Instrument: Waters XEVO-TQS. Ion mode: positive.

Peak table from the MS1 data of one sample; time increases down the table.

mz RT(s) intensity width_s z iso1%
516.746 10 1.5e7 15 - -
761.195 10 1.1e7 6 - -
687.075 13 1.4e7 21 - -
348.839 13 1.3e7 22 - -
570.835 14 1.2e7 11 - -
834.482 17 1.4e7 25 - -
834.866 17 1.2e7 8 - -
831.346 18 1.3e7 8 - -
488.133 18 1.2e7 6 - -
326.049 19 1.3e7 24 - -
326.626 19 1.2e7 7 - -
349.095 20 1.4e7 16 - -
415.158 20 1.3e7 8 - -
402.548 22 1.3e7 21 - -
542.670 22 1.2e7 15 - -
401.971 23 1.4e7 13 - -
371.116 23 1.3e7 6 - -
687.139 24 1.2e7 12 - -
388.720 24 1.2e7 16 - -
760.683 25 1.3e7 17 - -
349.287 28 1.4e7 14 - -
570.771 28 1.3e7 6 - -
371.244 29 1.3e7 11 - -
541.902 29 1.2e7 16 - -
488.133 30 1.2e7 7 - -
348.903 31 1.5e7 14 - -
536.333 31 1.3e7 12 - -
325.985 42 1.5e7 21 - -
305.692 42 1.4e7 51 - -
362.794 42 1.3e7 12 - -
240.586 43 1.2e7 13 - -
268.562 46 1.4e7 11 - -
326.626 47 1.5e7 8 - -
488.069 48 1.4e7 21 - -
415.030 48 1.4e7 7 - -
686.819 50 1.4e7 60 - -
401.907 50 1.3e7 20 - -
460.672 51 1.4e7 12 - -
834.546 51 1.2e7 10 - -
371.116 52 1.3e7 17 - -
